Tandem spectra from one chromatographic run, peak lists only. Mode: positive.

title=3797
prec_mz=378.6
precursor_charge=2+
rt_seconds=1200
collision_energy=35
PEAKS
364.8|100.0
369.7|66.0
318.3|21.5
355.7|11.9
304.3|10.3
591.2|5.4
635.1|4.4
341.7|4.2
334.3|4.1
309.2|3.7
320.2|2.3
617.1|2.0
138.1|2.0
589.2|1.8
346.7|1.6
356.3|1.5
519.3|1.4
361.2|1.4

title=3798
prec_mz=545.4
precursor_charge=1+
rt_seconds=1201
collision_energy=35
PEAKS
273.2|100.0
287.3|1.5

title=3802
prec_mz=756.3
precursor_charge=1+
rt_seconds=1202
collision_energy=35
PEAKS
738.3|100.0
635.1|67.9
617.2|30.5
720.2|15.9
480.2|7.9
710.3|7.2
607.2|6.9
472.3|6.4
591.3|4.2
589.3|3.8
519.3|3.1
728.2|2.8
454.3|2.7
498.1|1.9
398.2|1.4
692.2|1.3
261.2|1.3
573.2|1.1

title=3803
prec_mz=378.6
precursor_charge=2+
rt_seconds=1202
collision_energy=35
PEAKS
364.8|100.0
369.7|56.6
318.2|21.1
355.6|11.0
304.2|6.0
309.1|5.4
591.2|5.1
635.1|4.8
334.2|4.6
341.8|4.6
138.1|2.3
320.3|2.1
607.1|1.8
589.3|1.8
304.8|1.7
519.2|1.6
360.2|1.5
356.3|1.5

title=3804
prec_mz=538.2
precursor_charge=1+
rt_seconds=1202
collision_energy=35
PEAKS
290.2|100.0
520.0|8.6
272.2|5.1
476.1|3.6
462.2|1.4
505.9|1.4

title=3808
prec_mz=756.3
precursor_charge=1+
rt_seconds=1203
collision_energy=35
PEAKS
738.2|100.0
635.2|66.2
617.2|29.2
720.2|17.2
710.2|9.5
480.2|8.1
607.4|6.2
472.2|5.6
591.3|4.7
589.2|3.6
519.1|3.3
454.2|2.7
261.2|1.9
728.4|1.9
398.3|1.7
498.3|1.7
692.2|1.6
676.3|1.2

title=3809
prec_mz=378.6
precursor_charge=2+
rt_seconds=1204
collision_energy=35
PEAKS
364.7|100.0
369.6|58.2
318.2|21.8
355.8|10.3
304.2|6.9
591.1|6.8
309.2|5.0
334.2|4.7
370.3|3.4
341.7|3.0
635.2|3.0
138.1|2.8
318.8|2.2
589.3|1.9
519.4|1.7
174.1|1.7
122.0|1.4
320.2|1.3

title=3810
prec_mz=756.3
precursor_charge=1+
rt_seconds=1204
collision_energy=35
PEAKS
738.2|100.0
635.2|60.0
739.3|36.1
617.2|27.1
636.2|19.2
720.3|13.7
618.3|9.1
480.2|8.2
710.3|7.9
721.3|6.8
607.2|5.3
472.2|5.2
591.2|3.4
589.3|3.3
711.3|3.1
519.2|2.9
608.3|2.7
481.3|2.6

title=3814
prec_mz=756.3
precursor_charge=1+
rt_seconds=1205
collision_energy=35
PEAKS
738.2|100.0
635.1|62.8
617.2|29.5
720.3|16.5
710.2|9.6
480.2|9.5
607.2|8.0
472.3|4.8
591.3|4.0
589.2|4.0
519.3|3.4
728.3|2.7
692.2|2.5
454.2|2.3
261.2|1.8
498.2|1.6
398.3|1.5
573.2|1.3

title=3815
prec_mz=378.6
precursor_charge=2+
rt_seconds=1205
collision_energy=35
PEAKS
364.7|100.0
369.6|63.3
318.2|20.1
355.8|12.6
304.3|6.2
309.2|4.9
591.2|4.8
334.1|3.7
635.1|3.5
370.2|3.1
341.8|3.0
589.2|2.3
138.1|2.3
519.2|2.1
220.1|2.0
346.8|1.8
174.1|1.6
617.2|1.5

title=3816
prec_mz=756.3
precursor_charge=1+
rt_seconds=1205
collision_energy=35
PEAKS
738.2|100.0
635.2|59.4
739.3|39.3
617.2|26.0
636.2|21.9
720.3|14.9
618.3|10.6
710.3|7.7
480.2|6.9
721.3|6.9
607.2|5.7
472.3|4.8
591.2|4.1
711.3|3.8
589.3|3.5
519.2|3.0
608.3|2.4
728.2|2.3

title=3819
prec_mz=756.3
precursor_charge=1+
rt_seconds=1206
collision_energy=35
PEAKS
738.3|100.0
635.1|62.5
617.2|30.1
720.3|16.3
710.3|9.2
480.2|8.4
607.3|6.3
472.3|6.1
589.2|4.1
591.3|3.9
519.3|3.7
454.2|2.9
398.3|2.2
261.2|2.0
728.4|2.0
692.2|1.7
498.3|1.6
709.7|1.2

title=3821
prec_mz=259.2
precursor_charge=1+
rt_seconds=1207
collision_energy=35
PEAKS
100.1|100.0

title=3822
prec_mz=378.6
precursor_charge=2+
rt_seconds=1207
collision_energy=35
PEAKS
364.8|100.0
369.7|56.8
318.3|23.0
355.7|7.6
304.2|6.6
309.3|5.8
591.2|5.2
635.2|3.2
334.1|2.7
341.7|2.6
589.2|2.5
138.1|2.0
356.3|1.7
220.3|1.7
320.2|1.6
519.2|1.4
617.3|1.3
304.8|1.1

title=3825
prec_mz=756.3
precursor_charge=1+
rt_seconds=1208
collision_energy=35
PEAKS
738.2|100.0
635.1|71.7
617.2|29.9
720.2|16.0
710.2|9.6
480.2|9.5
607.2|9.5
472.2|7.9
589.2|5.2
591.2|3.7
519.3|3.6
454.3|3.0
398.3|2.4
692.3|2.2
261.2|2.0
498.1|1.8
728.3|1.6
676.4|1.5

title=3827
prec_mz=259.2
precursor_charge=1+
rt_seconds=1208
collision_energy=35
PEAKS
100.1|100.0

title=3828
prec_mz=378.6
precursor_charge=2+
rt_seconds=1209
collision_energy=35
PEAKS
364.8|100.0
369.7|38.2
318.3|20.2
355.7|11.4
304.2|7.4
591.1|5.8
309.2|3.9
635.1|3.2
334.2|2.8
341.7|2.6
138.2|2.4
589.3|1.7
320.3|1.4
346.7|1.3
519.2|1.2
122.1|1.2
220.2|1.1
472.2|1.1

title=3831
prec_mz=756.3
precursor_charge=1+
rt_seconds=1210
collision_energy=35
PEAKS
738.2|100.0
635.1|81.2
617.2|40.8
720.2|16.7
480.1|10.3
710.4|10.2
607.3|7.9
472.2|7.4
589.3|6.1
591.3|5.3
519.3|3.4
454.3|3.4
498.1|3.2
398.4|2.7
728.2|2.6
261.1|2.3
692.2|2.3
573.3|2.1

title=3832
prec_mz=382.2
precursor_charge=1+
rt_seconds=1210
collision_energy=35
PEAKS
338.2|100.0
320.2|12.2

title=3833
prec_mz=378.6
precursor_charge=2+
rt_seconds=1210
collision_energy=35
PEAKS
364.7|100.0
369.7|25.7
318.3|16.4
355.7|9.6
304.3|6.7
591.1|5.9
309.2|3.7
334.2|3.5
341.8|2.7
635.1|2.5
138.1|2.4
320.2|1.7
589.3|1.6

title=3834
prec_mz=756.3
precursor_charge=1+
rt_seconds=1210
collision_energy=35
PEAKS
738.2|100.0
635.2|80.1
739.3|46.6
617.2|30.1
636.2|29.5
618.2|16.4
720.3|13.7
480.2|9.7
710.3|9.0
721.4|8.5
607.2|7.3
472.2|5.9
591.2|5.5
711.3|4.9
608.3|4.2
589.3|4.1
481.3|3.6
590.3|3.3

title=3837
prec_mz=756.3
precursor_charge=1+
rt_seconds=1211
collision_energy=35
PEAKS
738.2|100.0
635.1|85.6
617.2|39.7
720.3|16.2
480.1|10.4
710.2|9.5
607.2|9.2
472.2|7.8
589.3|6.0
591.1|5.6
519.2|3.8
454.2|3.3
398.2|2.7
498.2|2.6
728.2|2.5
261.2|2.3
573.2|1.8
692.2|1.7

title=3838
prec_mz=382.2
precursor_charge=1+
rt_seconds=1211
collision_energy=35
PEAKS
338.2|100.0
320.2|11.9

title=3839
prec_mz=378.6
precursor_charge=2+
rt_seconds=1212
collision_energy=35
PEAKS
364.8|100.0
369.7|25.3
318.3|21.5
355.9|9.3
304.2|7.1
591.2|6.1
334.3|3.5
309.2|2.7
341.7|2.5
138.2|2.4
635.2|2.4
320.2|1.7
589.2|1.2
309.9|1.0

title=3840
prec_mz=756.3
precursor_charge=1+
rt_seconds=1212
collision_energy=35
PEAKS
738.2|100.0
635.1|88.2
739.3|49.0
636.1|35.1
617.2|32.5
618.4|16.5
720.3|13.1
607.2|9.2
480.2|8.9
710.3|8.6
472.3|7.4
721.3|7.1
589.3|5.8
591.3|5.7
711.3|5.5
590.5|5.0
608.3|4.4
481.2|3.7

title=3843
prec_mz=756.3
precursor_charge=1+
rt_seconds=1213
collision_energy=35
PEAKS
738.2|100.0
635.1|83.8
617.2|35.0
720.3|15.6
710.3|9.9
607.1|9.3
480.2|8.7
472.2|8.0
589.3|6.4
591.2|4.6
454.2|3.8
498.2|2.9
519.3|2.9
728.2|2.3
573.2|2.3
398.3|2.0
590.5|2.0
692.3|1.9

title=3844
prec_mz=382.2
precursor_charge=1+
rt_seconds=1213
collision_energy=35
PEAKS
338.2|100.0
320.2|14.0

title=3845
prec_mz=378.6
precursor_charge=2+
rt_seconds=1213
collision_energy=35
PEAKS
364.8|100.0
369.7|27.3
318.3|18.2
355.8|9.3
304.2|5.8
591.1|5.3
334.3|4.2
309.2|3.6
341.7|3.3
635.1|2.6
138.2|2.1
589.2|1.9
304.9|1.2
220.1|1.1

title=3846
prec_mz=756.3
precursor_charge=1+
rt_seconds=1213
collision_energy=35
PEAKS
738.2|100.0
635.2|80.1
739.2|46.7
617.2|32.5
636.2|31.5
618.2|15.4
720.3|13.3
710.3|9.6
607.3|8.9
480.2|8.7
472.2|8.2
721.4|7.9
591.3|5.4
589.3|4.9
711.3|4.6
519.2|3.8
608.3|3.6
481.2|3.0

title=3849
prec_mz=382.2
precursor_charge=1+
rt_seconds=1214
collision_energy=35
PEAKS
338.2|100.0
320.3|17.1
278.2|1.1

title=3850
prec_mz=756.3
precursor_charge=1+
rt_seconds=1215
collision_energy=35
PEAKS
738.2|100.0
635.1|71.7
617.2|36.5
720.3|17.3
480.2|10.5
710.3|9.2
472.3|7.8
607.2|7.5
589.2|6.1
591.2|4.3
519.3|4.1
454.3|3.6
728.2|3.2
498.3|2.2
398.2|2.2
261.2|2.2
573.4|1.9
692.2|1.7

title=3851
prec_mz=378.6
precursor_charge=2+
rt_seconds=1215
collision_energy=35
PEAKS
364.7|100.0
369.7|33.3
318.3|19.2
355.8|10.4
304.2|8.9
591.2|4.9
309.2|3.8
334.2|3.6
138.2|2.5
341.6|2.4
635.2|2.0
360.2|1.6
589.2|1.6
519.2|1.4
590.6|1.3
220.1|1.2
320.3|1.2

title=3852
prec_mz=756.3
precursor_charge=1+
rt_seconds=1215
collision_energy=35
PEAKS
738.2|100.0
635.1|76.5
739.2|45.3
617.2|30.2
636.2|25.4
618.2|14.3
720.3|12.1
710.2|9.2
480.2|8.6
721.3|7.7
472.2|7.4
607.2|6.7
591.2|4.4
589.2|4.2
711.3|4.0
519.2|3.8
481.3|3.3
608.2|3.3

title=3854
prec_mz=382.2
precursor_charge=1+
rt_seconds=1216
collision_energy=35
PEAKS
338.2|100.0
339.2|19.1
320.2|16.6
321.3|2.9

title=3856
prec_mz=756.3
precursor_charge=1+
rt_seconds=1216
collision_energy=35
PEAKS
738.2|100.0
635.1|68.9
617.3|34.5
720.3|15.1
480.2|10.7
710.3|10.1
472.3|7.2
607.3|7.0
591.3|4.3
589.3|4.3
519.2|4.2
454.2|3.9
398.1|2.2
498.2|2.2
261.2|2.1
692.4|1.9
728.0|1.9
590.7|1.9

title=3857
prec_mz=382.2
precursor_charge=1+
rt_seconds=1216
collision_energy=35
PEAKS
339.3|100.0
338.3|75.7
321.2|16.4
320.3|12.4
278.2|1.1

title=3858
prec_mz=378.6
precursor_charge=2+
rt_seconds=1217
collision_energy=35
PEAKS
364.7|100.0
369.6|31.9
318.1|18.3
355.7|11.0
304.2|7.6
309.2|6.1
591.1|5.8
334.1|3.9
341.7|2.5
635.2|2.4
589.3|2.2
360.2|2.2
138.1|2.0
319.0|1.9
370.4|1.6
346.6|1.4
220.1|1.4
320.2|1.3

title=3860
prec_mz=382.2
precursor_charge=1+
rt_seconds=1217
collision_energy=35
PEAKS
338.2|100.0
339.2|18.0
320.2|16.8
321.2|3.2
278.3|1.5

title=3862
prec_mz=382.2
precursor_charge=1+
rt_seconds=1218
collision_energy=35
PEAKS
338.2|100.0
339.2|83.9
320.2|16.6
321.2|14.7
278.3|1.1

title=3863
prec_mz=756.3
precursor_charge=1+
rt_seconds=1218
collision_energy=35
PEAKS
738.2|100.0
635.1|62.5
617.2|33.1
720.3|13.3
480.1|9.4
710.3|8.7
607.2|6.3
472.2|6.1
591.2|4.5
589.2|4.1
519.3|4.0
454.3|3.0
573.2|2.6
498.2|2.2
261.1|2.2
590.5|1.8
398.2|1.7
692.2|1.6

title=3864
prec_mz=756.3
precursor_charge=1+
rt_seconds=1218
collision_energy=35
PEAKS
738.3|100.0
635.2|63.6
739.3|34.4
617.2|28.0
636.2|20.9
720.3|13.9
618.2|11.4
480.2|8.6
710.3|7.8
721.2|6.9
472.2|5.8
607.2|5.4
591.2|4.1
589.3|4.0
711.4|3.5
519.2|3.1
590.4|3.0
481.2|2.4

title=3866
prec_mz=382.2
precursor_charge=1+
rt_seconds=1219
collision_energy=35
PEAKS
338.2|100.0
339.2|18.6
320.2|17.6
321.3|2.7
278.3|1.1

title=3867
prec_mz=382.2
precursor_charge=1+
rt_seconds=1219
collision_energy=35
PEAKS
338.3|100.0
339.2|41.7
320.2|14.9
321.3|7.6

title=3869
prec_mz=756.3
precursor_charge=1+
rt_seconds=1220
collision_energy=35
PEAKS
738.3|100.0
635.1|63.5
617.2|35.0
720.3|16.9
710.3|9.9
480.2|9.3
472.3|8.2
607.3|7.4
589.3|6.2
454.2|3.7
519.2|3.6
591.4|3.5
498.2|2.9
398.3|2.8
573.3|2.6
590.7|2.4
728.1|2.4
261.1|2.3

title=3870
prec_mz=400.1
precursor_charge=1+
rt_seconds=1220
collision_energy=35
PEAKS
152.1|100.0
364.0|5.0
382.1|4.0
242.3|1.6
390.5|1.3

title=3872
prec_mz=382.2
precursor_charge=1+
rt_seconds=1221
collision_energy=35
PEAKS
338.3|100.0
320.2|17.7
339.2|16.5
321.2|3.5
278.2|1.4

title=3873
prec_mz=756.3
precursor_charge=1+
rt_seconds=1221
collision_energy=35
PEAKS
738.2|100.0
635.2|64.0
617.3|35.0
720.3|15.9
710.3|10.6
480.2|8.6
607.3|7.6
472.2|6.7
589.2|5.8
591.3|5.6
519.2|4.2
454.2|3.1
398.2|2.8
573.2|2.8
498.2|2.2
692.3|2.1
728.3|1.9
261.3|1.8

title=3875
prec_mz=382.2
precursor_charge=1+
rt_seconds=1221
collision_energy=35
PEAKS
339.2|100.0
338.2|63.0
321.3|15.5
320.3|11.2

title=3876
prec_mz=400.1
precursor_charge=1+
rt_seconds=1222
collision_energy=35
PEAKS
152.0|100.0
364.0|5.2
382.1|2.9
242.1|1.7

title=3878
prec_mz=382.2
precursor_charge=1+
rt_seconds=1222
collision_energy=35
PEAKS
338.2|100.0
339.2|17.5
320.2|17.5
321.2|3.1
278.3|1.4

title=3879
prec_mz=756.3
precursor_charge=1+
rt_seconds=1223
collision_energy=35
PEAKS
738.2|100.0
635.1|65.0
617.2|33.5
720.2|16.3
480.3|9.7
710.2|9.4
607.3|7.9
472.2|6.2
591.3|5.1
589.2|4.8
519.3|3.9
498.2|2.7
692.3|2.6
454.3|2.6
573.2|2.5
728.2|2.1
261.2|2.1
398.3|1.8

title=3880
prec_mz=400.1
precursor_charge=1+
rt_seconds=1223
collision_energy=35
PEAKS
152.1|100.0
364.0|4.1
382.0|3.2
242.0|1.8

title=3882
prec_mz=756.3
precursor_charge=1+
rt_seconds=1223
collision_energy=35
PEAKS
738.2|100.0
635.1|67.4
739.2|49.7
617.2|29.8
636.2|25.1
618.2|15.2
720.3|13.9
480.2|8.5
710.2|8.5
721.3|7.6
607.3|6.7
591.2|6.2
472.3|4.7
589.2|4.3
711.3|3.9
519.2|3.3
608.3|3.1
481.3|3.0

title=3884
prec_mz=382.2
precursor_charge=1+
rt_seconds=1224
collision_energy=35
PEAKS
338.2|100.0
339.2|19.9
320.2|18.2
321.3|3.5
363.0|1.4
278.2|1.3
373.3|1.1

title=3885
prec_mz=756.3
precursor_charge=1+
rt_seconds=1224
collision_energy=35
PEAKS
738.2|100.0
635.1|63.5
617.2|36.0
720.2|19.0
480.2|10.3
710.2|9.8
472.2|7.4
607.1|6.7
591.3|5.7
589.2|5.3
519.2|4.8
454.2|3.2
573.3|2.6
261.2|2.2
728.2|2.1
498.1|2.1
692.2|2.0
398.1|2.0

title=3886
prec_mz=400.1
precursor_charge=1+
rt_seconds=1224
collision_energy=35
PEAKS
152.1|100.0
364.0|4.5
382.2|3.2
242.1|1.7
390.5|1.0
381.3|1.0

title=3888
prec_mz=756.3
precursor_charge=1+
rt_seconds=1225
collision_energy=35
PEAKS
738.3|100.0
635.1|62.4
739.3|32.0
617.2|29.7
636.2|18.0
720.3|14.8
618.3|10.5
710.3|9.3
480.2|8.8
607.3|6.4
721.3|5.9
472.3|5.6
591.3|5.1
589.3|4.3
519.2|4.2
590.4|3.3
711.3|3.1
454.2|3.1

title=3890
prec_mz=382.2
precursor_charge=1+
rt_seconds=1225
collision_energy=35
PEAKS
338.3|100.0
320.2|15.9
339.3|15.6
321.2|3.4
363.0|2.9
278.3|1.1
364.1|1.1

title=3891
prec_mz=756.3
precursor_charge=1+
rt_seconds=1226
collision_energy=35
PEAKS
738.2|100.0
635.1|63.5
617.2|32.9
720.3|15.6
480.2|9.9
710.2|9.4
472.2|7.0
607.1|6.6
589.2|6.0
591.2|4.6
454.2|3.4
519.3|3.2
498.1|3.2
398.2|2.7
728.2|2.6
573.3|2.5
692.2|2.0
261.2|1.9

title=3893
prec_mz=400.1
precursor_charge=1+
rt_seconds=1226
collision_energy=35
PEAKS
152.1|100.0
364.0|4.7
382.1|4.3
381.1|2.1
390.5|2.1
242.2|1.7
363.3|1.5
377.9|1.2
346.0|1.1
391.2|1.1

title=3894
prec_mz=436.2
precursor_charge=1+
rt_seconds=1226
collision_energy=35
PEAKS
394.3|100.0
418.1|65.1
279.1|59.5
297.1|47.5
289.1|26.0
390.2|23.9
307.2|10.2
419.1|8.7
299.3|8.3
376.2|6.8
391.2|6.3
251.2|6.1
271.2|5.1
247.2|4.9
281.2|4.5
150.0|4.3
400.2|4.3
272.3|3.1

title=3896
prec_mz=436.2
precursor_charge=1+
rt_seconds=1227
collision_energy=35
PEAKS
394.2|100.0
279.1|65.6
418.1|58.7
297.1|46.3
289.2|28.8
390.2|23.0
395.2|20.8
419.2|20.3
307.2|15.7
391.3|10.7
280.2|8.4
251.1|7.0
298.2|6.9
299.2|6.7
376.2|6.6
247.1|5.5
401.3|4.8
374.3|4.7

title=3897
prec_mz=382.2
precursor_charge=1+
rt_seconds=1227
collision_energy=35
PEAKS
338.2|100.0
320.2|17.2

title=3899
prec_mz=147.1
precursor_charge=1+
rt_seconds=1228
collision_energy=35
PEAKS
129.0|100.0
119.0|31.0
130.1|20.5
111.1|10.9
105.0|4.7
91.1|1.7
105.9|1.5
101.0|1.1
69.0|1.1

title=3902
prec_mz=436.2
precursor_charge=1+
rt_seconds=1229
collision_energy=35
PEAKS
394.2|100.0
418.1|64.5
279.1|58.4
297.1|49.2
289.1|31.5
390.2|22.5
395.3|22.5
419.2|19.2
307.1|12.5
391.2|11.8
299.2|9.2
280.2|8.8
251.1|8.4
376.2|6.8
298.2|6.6
150.1|6.5
400.2|6.4
281.1|5.8

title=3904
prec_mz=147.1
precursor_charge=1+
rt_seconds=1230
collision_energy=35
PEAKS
129.0|100.0
119.0|24.5
130.1|14.4
111.0|12.0
105.1|5.7
91.1|1.9
124.3|1.4

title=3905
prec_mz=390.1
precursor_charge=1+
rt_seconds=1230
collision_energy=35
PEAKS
336.9|100.0
354.7|71.4
284.1|70.7
318.9|66.6
215.1|18.4
229.1|14.3
354.0|11.2
173.2|10.9
246.9|9.6
149.0|8.7
191.0|7.0
233.3|6.4
189.0|6.1
187.2|4.0
197.1|3.7
372.1|3.2
353.1|2.9
380.9|2.5

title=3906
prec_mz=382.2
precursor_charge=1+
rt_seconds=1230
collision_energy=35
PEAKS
338.3|100.0
320.2|17.5
364.0|1.1

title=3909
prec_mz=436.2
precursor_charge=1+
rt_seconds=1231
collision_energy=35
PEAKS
394.2|100.0
418.1|61.4
279.2|54.2
297.1|48.4
289.2|27.7
390.2|20.8
307.1|11.7
419.2|10.8
299.2|7.6
251.2|6.6
391.2|6.2
376.2|5.7
271.1|4.6
400.2|4.3
247.2|3.7
374.2|3.6
150.1|3.3
272.2|3.0

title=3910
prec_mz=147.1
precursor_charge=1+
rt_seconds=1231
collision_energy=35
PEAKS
129.0|100.0
119.0|25.5
130.1|14.3
111.1|12.4
105.1|6.5
105.9|1.2
69.1|1.1
91.1|1.1

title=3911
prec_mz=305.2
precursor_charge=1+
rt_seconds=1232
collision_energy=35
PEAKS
198.1|100.0
246.1|81.2
218.1|2.3

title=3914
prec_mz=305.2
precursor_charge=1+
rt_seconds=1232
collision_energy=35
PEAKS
198.1|100.0
246.0|68.4
199.2|10.5
247.1|8.8
218.0|1.6

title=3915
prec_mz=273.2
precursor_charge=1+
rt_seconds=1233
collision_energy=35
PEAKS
114.1|100.0
186.1|1.3

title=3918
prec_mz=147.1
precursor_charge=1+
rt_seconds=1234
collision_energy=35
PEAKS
129.0|100.0
119.0|45.4
130.1|36.1
105.1|13.6
111.1|8.1
91.1|3.0
106.1|2.2
77.0|2.2
103.0|1.7
101.2|1.3
126.8|1.2
112.1|1.0

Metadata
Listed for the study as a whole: Physcomitrium patens, blank sample
MS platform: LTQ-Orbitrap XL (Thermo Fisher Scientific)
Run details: tissue: gametophore; strain: Gransden; organism: Physcomitrium patens; treatment: control
Dataset: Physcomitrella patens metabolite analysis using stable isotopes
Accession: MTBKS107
